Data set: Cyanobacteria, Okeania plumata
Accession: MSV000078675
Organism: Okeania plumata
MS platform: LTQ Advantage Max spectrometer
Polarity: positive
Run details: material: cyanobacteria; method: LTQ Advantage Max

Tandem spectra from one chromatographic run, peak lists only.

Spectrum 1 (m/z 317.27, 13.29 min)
299.1483 (100), 281.2858 (31), 263.2427 (19), 229.1028 (12), 245.1581 (9), 243.0800 (6), 253.2894 (6), 187.1031 (5), 205.1125 (5), 271.1684 (5)

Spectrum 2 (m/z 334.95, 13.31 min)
317.3298 (100), 299.2020 (38), 281.2314 (14), 276.7625 (13), 273.0743 (12), 261.3241 (11), 298.1707 (7), 304.3054 (6), 325.4048 (5), 203.0783 (5)

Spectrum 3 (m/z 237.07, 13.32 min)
219.2385 (100), 195.0079 (63), 209.1615 (43), 180.9823 (24), 191.2115 (21), 208.0242 (10), 173.2115 (10), 207.1100 (8), 158.8924 (7), 179.1865 (5)

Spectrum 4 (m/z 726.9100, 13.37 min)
375.2500 (100), 683.2539 (15), 709.2124 (14), 397.3555 (12), 695.3134 (11), 708.2789 (11), 652.0221 (8), 590.7543 (8), 591.6982 (7), 391.3057 (7)

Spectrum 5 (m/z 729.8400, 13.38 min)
711.3734 (100), 376.3424 (45), 717.4187 (44), 712.4108 (41), 377.4471 (37), 663.9953 (31), 532.1351 (29), 612.7052 (25), 577.2788 (24), 250.7305 (22)

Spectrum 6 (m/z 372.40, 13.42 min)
363.3205 (100), 354.1660 (32), 355.3275 (26), 314.0436 (10), 257.3088 (9), 345.3871 (7), 299.1518 (7), 243.0916 (6), 303.2046 (5), 240.9734 (5)

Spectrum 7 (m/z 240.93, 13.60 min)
236.8438 (100), 205.1526 (79), 211.9448 (77), 224.7642 (47), 143.0146 (47), 195.2255 (44), 172.1470 (35), 170.1743 (29), 128.0466 (29), 169.0422 (28)

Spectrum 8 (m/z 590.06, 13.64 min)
571.2458 (100), 580.4681 (57), 474.3623 (44), 331.1321 (30), 572.5347 (30), 545.2452 (29), 576.5133 (25), 461.2389 (24), 581.5267 (23), 563.5098 (23)

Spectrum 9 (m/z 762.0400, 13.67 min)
724.1895 (100), 710.3025 (82), 743.2792 (49), 724.8052 (42), 747.7537 (36), 748.3750 (28), 710.9087 (26), 696.8882 (19), 499.2393 (15), 744.2802 (15)

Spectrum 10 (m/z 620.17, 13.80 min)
458.3013 (100), 587.9779 (86), 474.2146 (66), 602.1591 (43), 601.3208 (36), 461.3103 (33), 506.4828 (31), 588.7226 (27), 507.2627 (23), 496.3932 (22)

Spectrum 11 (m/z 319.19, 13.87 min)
301.2618 (100), 283.1899 (26), 265.1961 (11), 203.1145 (9), 204.9833 (7), 273.0718 (5), 185.0959 (5), 189.0649 (5), 187.1220 (4)

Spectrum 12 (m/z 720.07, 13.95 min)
702.2266 (100), 700.9805 (99), 365.2858 (97), 393.2100 (83), 377.1941 (73), 409.0869 (51), 378.2869 (37), 554.2444 (34), 478.8368 (32), 366.2545 (31)

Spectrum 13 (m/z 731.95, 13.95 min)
399.3097 (100), 714.2716 (88), 377.3775 (85), 389.4569 (67), 713.2913 (59), 711.6171 (39), 400.4742 (37), 378.3547 (35), 376.6602 (34), 378.9846 (25)

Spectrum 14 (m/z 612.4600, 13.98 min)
466.3833 (100), 515.4034 (90), 441.3711 (28), 594.4547 (20), 516.4874 (11), 453.4051 (11), 467.4771 (9), 448.3419 (7), 369.4025 (6), 479.4099 (5)

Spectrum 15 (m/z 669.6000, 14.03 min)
651.4698 (100), 555.4177 (72), 508.3913 (46), 652.4349 (37), 498.4048 (33), 520.3243 (32), 583.4733 (25), 371.3809 (16), 556.5307 (16), 542.3894 (11)

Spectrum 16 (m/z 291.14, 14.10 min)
177.0900 (100), 273.1631 (79), 217.0845 (14), 197.0962 (11), 255.2525 (9), 207.1445 (8), 219.2048 (6), 147.1388 (5), 237.2219 (5), 130.9931 (5)

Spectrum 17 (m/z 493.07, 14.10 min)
455.3027 (100), 484.2600 (82), 475.5075 (78), 424.9701 (48), 457.3922 (44), 356.0891 (39), 373.7506 (37), 391.2400 (37), 356.9715 (37), 460.0906 (35)

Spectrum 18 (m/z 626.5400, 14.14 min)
480.3893 (100), 529.4021 (39), 481.4388 (16), 455.3459 (14), 608.5531 (11), 467.3839 (9), 462.3555 (7), 530.4531 (5), 383.2993 (5)

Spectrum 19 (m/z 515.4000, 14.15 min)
369.2910 (100), 453.4073 (70), 497.3909 (28), 370.4021 (15), 454.4261 (10), 351.3763 (8), 498.4209 (6), 455.4611 (5)

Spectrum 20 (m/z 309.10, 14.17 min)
291.2211 (100), 273.2808 (41), 244.2450 (18), 234.9889 (9), 249.1381 (7), 172.0228 (6), 252.2759 (6), 154.1397 (5), 299.8934 (4), 219.1657 (4)

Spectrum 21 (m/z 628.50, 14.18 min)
481.4053 (100), 482.3857 (79), 530.4372 (35), 480.3787 (31), 531.3724 (29), 610.4139 (17), 456.3851 (14), 609.4752 (11), 457.4409 (8), 529.5369 (8)

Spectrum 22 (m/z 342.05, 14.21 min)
324.1544 (100), 323.1051 (29), 306.2823 (21), 325.3027 (15), 286.2749 (15), 307.2265 (14), 285.2485 (12), 317.7082 (11), 212.9417 (9), 332.2770 (9)

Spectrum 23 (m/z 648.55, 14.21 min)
502.3848 (100), 503.5080 (17), 216.1254 (14), 630.4875 (10), 455.3324 (9), 477.3322 (7), 467.3449 (5)

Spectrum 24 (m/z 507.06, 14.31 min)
434.1440 (100), 409.3634 (60), 488.3387 (47), 497.7081 (47), 489.2917 (31), 463.3626 (31), 375.2928 (29), 447.0992 (28), 460.4695 (26), 433.2115 (25)

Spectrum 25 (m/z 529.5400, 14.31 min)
383.2856 (100), 467.3978 (62), 511.3686 (32), 365.3205 (10), 468.4563 (8), 384.4185 (7), 455.4312 (6), 321.2273 (6)

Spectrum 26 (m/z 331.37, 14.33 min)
313.1161 (100), 221.1713 (32), 299.1885 (27), 262.1338 (14), 261.3054 (8), 193.7911 (7), 321.7999 (6), 219.1714 (6), 301.9817 (5), 147.9067 (5)

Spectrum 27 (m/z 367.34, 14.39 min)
349.3065 (100), 195.0134 (69), 249.1316 (38), 267.2040 (32), 331.3093 (29), 337.3722 (29), 335.2772 (26), 317.2347 (6), 311.1908 (5), 350.2687 (5)

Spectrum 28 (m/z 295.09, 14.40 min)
277.2007 (100), 158.8438 (13), 259.1224 (11), 216.7587 (5)

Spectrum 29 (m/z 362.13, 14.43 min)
344.2639 (100), 330.1671 (80), 278.8354 (43), 120.0173 (42), 345.0551 (40), 347.1863 (40), 353.1257 (39), 163.1136 (37), 339.3006 (35), 228.0549 (33)

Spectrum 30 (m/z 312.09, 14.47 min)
243.7294 (100), 252.2673 (98), 121.8619 (60), 302.9868 (59), 248.2221 (59), 302.3506 (58), 265.2793 (53), 253.2138 (48), 104.9332 (44), 113.9769 (43)

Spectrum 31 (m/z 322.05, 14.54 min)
257.0251 (100), 248.7858 (34), 247.9246 (24), 312.7061 (23), 225.0585 (13), 239.9266 (7), 299.7764 (5)

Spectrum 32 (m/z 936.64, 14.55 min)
443.7333 (100), 918.4365 (99), 582.0659 (78), 783.8770 (70), 888.0172 (70), 892.4365 (68), 908.4100 (63), 917.4540 (60), 642.5338 (57), 654.5531 (54)

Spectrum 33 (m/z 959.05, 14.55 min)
648.0232 (100), 813.6390 (48), 941.7094 (37), 742.3376 (34), 940.1401 (22), 680.5415 (17), 674.7648 (16), 748.0576 (16), 887.3900 (14), 626.9290 (11)

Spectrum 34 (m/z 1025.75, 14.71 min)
1007.5571 (100), 783.5460 (73), 685.5536 (40), 961.5682 (36), 1008.5787 (32), 894.3613 (32), 784.6968 (21), 684.5634 (18), 741.6458 (17), 890.5145 (17)

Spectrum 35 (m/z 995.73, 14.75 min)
977.6328 (100), 753.5742 (66), 655.4890 (53), 978.6726 (48), 754.6062 (29), 864.5096 (28), 654.4130 (24), 860.5256 (22), 779.4215 (20), 727.5167 (18)

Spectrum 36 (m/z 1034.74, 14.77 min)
1016.4648 (100), 1017.6366 (60), 818.7313 (56), 1015.4808 (48), 784.5663 (47), 694.5971 (37), 825.2159 (37), 967.6478 (35), 765.3444 (32), 810.7899 (31)

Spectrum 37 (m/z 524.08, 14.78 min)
506.3569 (100), 505.3419 (75), 514.7067 (61), 487.3863 (56), 464.3293 (42), 393.7628 (40), 211.7597 (30), 416.0532 (28), 492.4074 (28), 486.6617 (25)

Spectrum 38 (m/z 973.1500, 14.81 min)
955.4417 (100), 402.9484 (58), 613.6943 (57), 961.6188 (40), 937.2107 (33), 908.4926 (30), 859.2505 (29), 803.2798 (27), 954.7271 (23), 597.6141 (22)

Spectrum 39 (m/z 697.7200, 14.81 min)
679.4770 (100), 583.4809 (46), 680.6279 (39), 536.4125 (36), 526.4980 (29), 409.2771 (21), 611.4391 (18), 548.3983 (15), 584.5901 (15), 399.3571 (14)

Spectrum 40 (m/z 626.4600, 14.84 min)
529.3448 (100), 480.3730 (92), 455.3482 (39), 608.4272 (32), 467.3683 (18), 536.3132 (12), 530.4249 (11), 511.4301 (7), 462.4894 (7), 481.5879 (6)

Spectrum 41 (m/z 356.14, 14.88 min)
200.1128 (100), 223.1015 (30), 116.0053 (29), 338.0754 (29), 195.1298 (17), 153.9811 (14), 181.9256 (9)

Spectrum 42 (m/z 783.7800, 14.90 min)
765.6028 (100), 766.6627 (39), 671.5629 (32), 739.7004 (19), 672.5837 (11), 653.5927 (10), 747.6345 (9), 740.6959 (7)

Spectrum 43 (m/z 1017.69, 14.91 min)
767.5199 (100), 999.6085 (91), 801.4785 (46), 768.5933 (42), 1000.5432 (42), 846.5024 (22), 652.4716 (20), 662.4136 (20), 864.4304 (19), 676.4663 (18)

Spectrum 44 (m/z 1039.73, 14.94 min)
1021.5302 (100), 797.4976 (69), 1022.6698 (48), 699.5645 (45), 684.5320 (26), 890.5416 (23), 798.5477 (22), 908.5302 (22), 741.4576 (19), 868.5177 (19)

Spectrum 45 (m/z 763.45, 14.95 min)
744.3264 (100), 726.3226 (82), 708.3130 (71), 690.3429 (55), 672.3012 (54), 654.3348 (39), 636.3699 (16), 727.3575 (9), 745.4193 (9), 618.3676 (7)

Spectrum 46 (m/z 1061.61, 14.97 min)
1043.5350 (100), 706.4744 (43), 1044.5765 (42), 890.5956 (36), 763.5132 (28), 912.5483 (24), 699.5044 (21), 908.5353 (18), 773.4882 (16), 913.6355 (15)

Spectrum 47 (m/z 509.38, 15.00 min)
491.6965 (100), 420.4825 (69), 491.0171 (67), 443.4314 (60), 477.3771 (58), 309.9193 (51), 452.3602 (50), 363.2863 (44), 293.1476 (41), 305.1584 (39)

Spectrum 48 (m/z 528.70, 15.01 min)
463.0167 (100), 519.3845 (33), 454.0020 (13), 520.1849 (12), 463.9496 (8), 443.1454 (6), 420.4225 (5)

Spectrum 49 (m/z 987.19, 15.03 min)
922.4446 (100), 970.0543 (64), 644.3500 (60), 379.3410 (53), 889.3831 (48), 925.3448 (45), 924.5931 (44), 957.6921 (40), 798.4838 (37), 923.3171 (36)

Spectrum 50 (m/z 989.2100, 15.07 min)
945.5310 (100), 657.2926 (65), 772.5781 (49), 953.7808 (45), 796.5969 (45), 864.0941 (38), 875.5509 (38), 731.4904 (35), 470.2883 (34), 970.5580 (34)

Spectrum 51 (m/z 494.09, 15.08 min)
475.3489 (100), 461.4044 (97), 349.2175 (84), 457.7348 (65), 434.8987 (58), 379.2420 (49), 449.5485 (49), 466.3707 (46), 447.3116 (45), 309.3582 (43)

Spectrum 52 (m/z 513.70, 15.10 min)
448.0191 (100), 504.6701 (54), 438.9115 (12), 427.9762 (8), 448.9631 (7), 456.5414 (6), 299.0528 (5), 405.1837 (5)

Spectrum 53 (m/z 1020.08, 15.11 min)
1001.5692 (100), 769.6465 (63), 803.4532 (57), 802.5254 (44), 768.4577 (44), 1002.5679 (33), 866.5487 (24), 664.7880 (19), 781.4434 (18), 848.3722 (16)

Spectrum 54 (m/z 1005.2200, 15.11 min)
833.2872 (100), 802.8407 (60), 986.2784 (53), 802.0487 (51), 972.8435 (51), 668.5420 (49), 887.6063 (36), 846.2758 (34), 643.6947 (30), 851.2800 (30)

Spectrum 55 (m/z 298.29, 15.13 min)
238.2673 (100), 182.1245 (11), 144.0202 (10), 117.9758 (10), 172.0172 (10), 158.0760 (5), 196.0794 (4)

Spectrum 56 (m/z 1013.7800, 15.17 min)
994.5500 (100), 770.6447 (28), 769.7300 (24), 881.4946 (19), 995.5984 (19), 863.5983 (16), 671.5649 (14), 672.5188 (13), 768.8127 (11), 655.4750 (10)

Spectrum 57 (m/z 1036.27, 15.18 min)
1017.5701 (100), 1018.6693 (37), 886.3671 (29), 808.6140 (21), 864.4841 (20), 881.5452 (18), 1008.6287 (11), 792.0483 (10), 789.5660 (10), 680.7665 (9)

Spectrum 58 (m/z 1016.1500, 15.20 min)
997.5062 (100), 716.4075 (52), 999.0575 (32), 855.5514 (30), 631.0621 (27), 717.5029 (27), 911.4585 (25), 998.4073 (25), 996.6479 (23), 939.8367 (21)

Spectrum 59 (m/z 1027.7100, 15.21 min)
1008.5100 (100), 1009.5529 (33), 877.4652 (11), 671.4176 (9), 855.5781 (7), 878.5709 (5), 670.3922 (4)

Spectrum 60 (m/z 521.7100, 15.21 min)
455.6800 (100), 456.4835 (28), 512.2426 (17), 299.0065 (7), 513.0724 (4)

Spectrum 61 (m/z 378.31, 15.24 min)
222.1214 (100), 360.2306 (53), 137.9977 (22), 281.2029 (20)

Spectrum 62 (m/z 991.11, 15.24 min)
860.5243 (100), 848.5708 (32), 654.5452 (19), 793.6106 (15), 973.6002 (13), 842.4921 (5), 636.5319 (5), 749.5681 (5), 877.6180 (5)

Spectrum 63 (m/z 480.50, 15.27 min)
383.2735 (100), 462.3596 (51), 384.3836 (16), 194.0392 (16), 365.2631 (14), 321.2442 (13), 309.3074 (11), 463.3976 (8), 347.2733 (7)

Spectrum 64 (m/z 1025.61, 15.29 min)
1007.4984 (100), 1008.5304 (20), 876.5310 (17), 670.4132 (16), 854.4662 (9), 685.3911 (5)

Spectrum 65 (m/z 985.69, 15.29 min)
968.8387 (100), 967.1023 (96), 926.6145 (93), 968.1674 (59), 683.1447 (50), 868.9850 (50), 745.8106 (48), 861.6781 (43), 958.4919 (35), 538.4977 (32)

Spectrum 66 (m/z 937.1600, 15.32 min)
919.1705 (100), 837.5229 (74), 879.5111 (63), 878.5203 (35), 920.0360 (30), 708.1968 (29), 670.2372 (28), 551.6636 (27), 781.4943 (27), 824.9017 (26)

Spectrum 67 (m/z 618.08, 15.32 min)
599.3779 (100), 581.6232 (77), 503.4238 (53), 580.7356 (48), 585.5319 (46), 600.4154 (36), 317.2711 (31), 475.4603 (31), 462.1643 (30), 481.0630 (29)

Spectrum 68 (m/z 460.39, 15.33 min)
442.2308 (100), 424.2161 (60), 400.3522 (18), 440.3139 (6), 422.3212 (4)

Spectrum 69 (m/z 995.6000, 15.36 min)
767.6020 (100), 977.6270 (88), 882.5245 (78), 768.6678 (40), 652.2651 (31), 883.5249 (27), 779.4634 (22), 846.4825 (22), 978.7024 (21), 881.7966 (15)

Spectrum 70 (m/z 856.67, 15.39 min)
710.4911 (100), 756.5060 (36), 711.5380 (35), 838.4584 (13), 757.7291 (9), 469.2544 (8), 610.4735 (5), 701.3696 (5)

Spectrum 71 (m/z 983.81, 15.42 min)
897.6083 (100), 925.6191 (62), 898.7440 (49), 926.6198 (29), 795.5133 (22), 822.5312 (13), 796.5383 (12), 595.4131 (10), 939.5867 (8), 897.0022 (6)

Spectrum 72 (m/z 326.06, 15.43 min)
307.3752 (100), 308.2853 (92), 280.3000 (84), 207.0823 (84), 317.0165 (77), 293.9881 (42), 266.1286 (42), 102.0394 (37), 289.3019 (34), 120.0580 (33)

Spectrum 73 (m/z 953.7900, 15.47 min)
867.5804 (100), 895.5989 (65), 868.6910 (48), 896.6422 (28), 765.5397 (23), 792.5304 (12), 766.6727 (11), 565.4998 (9), 669.5807 (6), 651.3921 (5)

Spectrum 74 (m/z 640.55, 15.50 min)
494.4109 (100), 455.3950 (36), 495.4781 (20), 456.4217 (7)

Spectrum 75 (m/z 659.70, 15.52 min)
641.4445 (100), 642.4581 (35), 351.3172 (32), 331.2990 (23), 543.3854 (18), 349.3549 (18), 333.2455 (15), 561.4449 (12), 589.3698 (12), 623.5260 (10)

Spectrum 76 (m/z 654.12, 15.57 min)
508.3913 (100), 557.4628 (67), 483.2959 (19), 636.4777 (16), 495.4117 (12), 411.3162 (8), 521.5157 (6), 635.5316 (5), 644.5907 (5), 490.4248 (4)

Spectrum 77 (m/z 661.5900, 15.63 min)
643.5426 (100), 351.2840 (36), 333.1539 (26), 644.4832 (23), 545.4029 (20), 642.7289 (17), 349.2463 (11), 625.3896 (9), 563.5057 (9), 591.4686 (9)

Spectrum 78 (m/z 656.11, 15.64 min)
509.4392 (100), 637.4811 (43), 558.1973 (43), 510.5705 (39), 508.5900 (37), 638.4405 (24), 546.7432 (14), 249.2137 (13), 623.0761 (12), 496.5326 (11)

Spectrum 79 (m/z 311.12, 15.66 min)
293.0058 (100), 275.3244 (47), 269.1728 (13), 252.3180 (8), 147.8978 (7), 242.8634 (7), 142.9543 (7), 302.2569 (4)

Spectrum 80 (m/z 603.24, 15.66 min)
585.4264 (100), 567.4773 (35), 293.2210 (21), 275.2651 (18), 584.4000 (14), 549.5127 (9), 530.3541 (8), 531.4735 (6), 489.2459 (5), 415.3498 (5)

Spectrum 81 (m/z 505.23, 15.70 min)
487.3233 (100), 469.3967 (63), 451.3750 (27), 433.4241 (20), 486.6638 (17), 275.1885 (14), 293.0647 (12), 195.0677 (10), 369.2712 (9), 291.2581 (9)

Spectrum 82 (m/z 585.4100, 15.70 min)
567.3521 (100), 275.1741 (58), 549.5360 (49), 471.4046 (17), 293.2520 (12), 513.3708 (11), 531.5577 (11), 487.3968 (8), 347.1628 (8), 514.3097 (7)

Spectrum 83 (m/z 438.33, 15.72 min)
392.2157 (100), 420.1729 (50), 323.2162 (24), 233.9208 (8), 348.1122 (5), 305.3324 (5)

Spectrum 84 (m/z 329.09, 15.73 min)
311.2746 (100), 275.1802 (55), 293.3217 (28), 273.1458 (19), 235.0707 (17), 255.2517 (14), 283.0270 (11), 251.0486 (11), 268.7981 (9), 258.8563 (9)

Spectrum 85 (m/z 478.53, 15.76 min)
460.3305 (100), 381.2846 (49), 307.2729 (12), 319.2314 (9), 461.4706 (9), 363.2206 (8), 194.1303 (5), 345.3164 (5), 382.3844 (4)

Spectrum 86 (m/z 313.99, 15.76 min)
296.1498 (100), 276.6994 (46), 258.9453 (18), 174.1931 (15), 298.7915 (14), 267.2560 (10), 285.3293 (10), 280.2752 (10), 279.0763 (10), 149.1954 (8)

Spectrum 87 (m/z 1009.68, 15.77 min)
991.6510 (100), 767.5557 (84), 882.4926 (47), 992.7161 (47), 669.5870 (42), 860.5079 (40), 654.5767 (30), 711.4801 (29), 990.8485 (28), 768.5988 (26)

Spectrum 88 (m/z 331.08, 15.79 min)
313.3237 (100), 275.1449 (60), 293.1291 (27), 271.1216 (21), 321.6760 (12), 295.8062 (11), 203.2543 (10), 285.2292 (10), 324.6592 (9), 106.1378 (9)

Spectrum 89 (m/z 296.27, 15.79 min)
250.2094 (100), 207.0556 (86), 189.1589 (48), 278.1481 (31), 179.2075 (23), 147.0131 (9), 89.9941 (9), 133.0548 (9), 95.0134 (8), 123.0616 (8)

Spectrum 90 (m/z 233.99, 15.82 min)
105.0052 (100), 148.9327 (34), 174.1512 (28), 216.2043 (28), 181.9990 (25), 76.9756 (16), 178.1819 (14), 122.1424 (13), 120.9896 (11), 139.9833 (7)

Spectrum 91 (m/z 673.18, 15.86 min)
511.3889 (100), 586.2949 (73), 628.4929 (49), 655.4298 (44), 654.2786 (41), 348.2682 (29), 640.5464 (28), 637.0148 (23), 641.3967 (21), 276.9554 (16)

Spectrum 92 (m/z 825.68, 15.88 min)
765.6725 (100), 766.7128 (46), 807.6117 (32), 713.5085 (20), 808.6641 (11), 747.6984 (7), 714.5846 (5), 748.7716 (4)

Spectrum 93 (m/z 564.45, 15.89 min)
546.3689 (100), 547.3914 (15), 380.2009 (14), 492.3947 (13), 474.4880 (5), 528.3630 (5)

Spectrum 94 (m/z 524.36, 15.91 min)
319.9459 (100), 506.3357 (78), 434.0194 (68), 292.1771 (60), 302.1714 (45), 452.2665 (33), 223.1987 (29), 505.7107 (20), 197.8434 (13), 311.9348 (8)

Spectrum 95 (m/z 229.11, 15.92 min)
151.0104 (100), 210.9109 (65), 104.9028 (40), 185.1687 (33), 159.0147 (31), 163.8673 (19), 201.0604 (18), 160.8911 (17), 108.0939 (16), 186.8320 (16)

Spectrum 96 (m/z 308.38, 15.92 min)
115.9709 (100), 262.1761 (27), 175.1168 (20), 212.1903 (14), 193.0197 (14), 113.8937 (8), 224.2080 (7), 133.0592 (7), 198.0759 (6)

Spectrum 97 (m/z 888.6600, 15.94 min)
870.2942 (100), 808.2828 (81), 834.9855 (46), 871.5314 (43), 683.4839 (35), 648.3055 (28), 851.4984 (27), 563.1654 (26), 519.1551 (24), 723.1892 (24)

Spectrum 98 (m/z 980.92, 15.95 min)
962.5406 (100), 853.3560 (79), 825.5616 (46), 952.6495 (40), 908.7285 (33), 752.5121 (29), 936.5569 (26), 681.4742 (25), 894.4688 (23), 878.3348 (21)

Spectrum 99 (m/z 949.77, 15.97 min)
921.5642 (100), 931.5970 (97), 822.4734 (82), 794.5109 (69), 863.4622 (63), 579.4559 (48), 661.4670 (37), 932.6515 (37), 823.6105 (33), 747.4399 (32)

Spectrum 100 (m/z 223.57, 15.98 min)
177.0468 (100), 153.0499 (47), 205.0714 (28), 179.1183 (27), 145.0352 (27), 191.1401 (23), 141.0345 (23), 163.0370 (21), 107.0021 (19), 105.0910 (18)

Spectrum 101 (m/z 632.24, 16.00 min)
345.2564 (100), 615.1233 (66), 614.3008 (50), 270.9441 (31), 595.7858 (25), 587.4248 (23), 485.9365 (23), 332.3495 (20), 331.2681 (20), 289.0356 (19)

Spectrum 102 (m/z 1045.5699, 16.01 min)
914.3657 (100), 1027.4163 (98), 1028.4963 (51), 1026.4642 (33), 913.3064 (27), 915.4214 (24), 932.3593 (23), 661.4781 (16), 870.3850 (15), 896.2609 (14)

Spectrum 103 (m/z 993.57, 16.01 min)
975.5551 (100), 965.5359 (83), 966.4010 (58), 866.3964 (57), 907.5774 (50), 593.3934 (43), 976.7018 (40), 921.6499 (36), 709.6437 (33), 623.4623 (25)

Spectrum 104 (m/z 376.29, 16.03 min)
263.1943 (100), 316.2710 (99), 247.9881 (22)

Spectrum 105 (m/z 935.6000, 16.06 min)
565.4426 (100), 651.5271 (75), 498.5366 (32), 616.4997 (30), 652.5992 (30), 765.5320 (24), 581.5212 (20), 792.4445 (18), 644.4335 (18), 566.3254 (17)

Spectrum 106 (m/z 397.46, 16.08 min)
379.3255 (100), 359.4229 (53), 141.0190 (39), 361.2530 (32), 380.3812 (27), 317.3015 (17), 272.2003 (16), 324.1479 (14), 159.9157 (11), 301.2335 (10)

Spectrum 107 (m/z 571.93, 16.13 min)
553.2418 (100), 554.2613 (75), 525.2773 (62), 535.1813 (46), 435.3023 (42), 511.5684 (41), 432.7900 (39), 479.4425 (36), 484.5937 (32), 544.4344 (30)

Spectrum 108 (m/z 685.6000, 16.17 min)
667.4780 (100), 668.4877 (28), 580.4078 (22), 351.2642 (21), 666.3953 (18), 357.2787 (17), 569.4188 (17), 375.3347 (13), 587.4331 (10), 581.3171 (10)

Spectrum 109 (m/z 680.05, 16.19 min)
661.2656 (100), 561.3578 (42), 662.1719 (27), 543.1733 (26), 411.0378 (24), 565.7491 (21), 592.5243 (20), 539.3611 (20), 635.9391 (19), 369.3793 (18)

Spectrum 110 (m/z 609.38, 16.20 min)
383.3403 (100), 591.2735 (20), 559.2574 (17), 573.4775 (4)

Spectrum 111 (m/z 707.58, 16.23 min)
689.5162 (100), 373.2422 (43), 397.2686 (41), 591.4108 (39), 379.2888 (38), 690.4889 (31), 688.7960 (24), 361.3621 (17), 441.2981 (16), 609.5719 (16)

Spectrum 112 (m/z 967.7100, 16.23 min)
595.4288 (100), 681.4918 (92), 682.5464 (43), 596.4512 (35), 923.6521 (29), 618.3977 (29), 822.5953 (26), 528.4386 (24), 611.5193 (23), 795.5178 (21)

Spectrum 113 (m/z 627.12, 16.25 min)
609.4005 (100), 567.4412 (46), 608.4366 (39), 591.5547 (23), 590.3511 (15), 529.6689 (14), 595.1812 (13), 455.4515 (12), 463.3509 (10), 381.1579 (9)

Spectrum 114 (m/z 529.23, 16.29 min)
511.2114 (100), 493.0144 (46), 475.2825 (44), 393.0800 (37), 299.1689 (21), 510.5605 (17), 275.2873 (15), 486.0300 (15), 457.3958 (15), 353.3642 (13)

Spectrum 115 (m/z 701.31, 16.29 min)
362.1958 (100), 683.4199 (66), 391.2440 (29), 585.3596 (28), 367.2318 (17), 344.3019 (14), 682.7885 (11), 355.2728 (10), 665.3555 (10), 567.5075 (10)

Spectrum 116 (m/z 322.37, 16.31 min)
115.9163 (100), 189.1306 (23), 207.1827 (20), 276.1775 (17), 179.1417 (13), 113.9598 (11), 147.0182 (6), 109.0882 (5), 133.0600 (5), 119.0045 (4)

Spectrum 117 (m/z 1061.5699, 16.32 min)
1043.5969 (100), 1042.5891 (73), 1044.6936 (66), 686.5011 (66), 1029.6254 (59), 721.4185 (45), 700.6141 (41), 699.5869 (37), 985.3275 (35), 1039.6028 (35)

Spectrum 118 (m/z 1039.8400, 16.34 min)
995.6849 (100), 1007.6027 (94), 1021.3202 (94), 967.5438 (56), 1022.1805 (52), 867.6786 (24), 868.6012 (19), 907.4534 (18), 697.3627 (16), 1011.9197 (15)
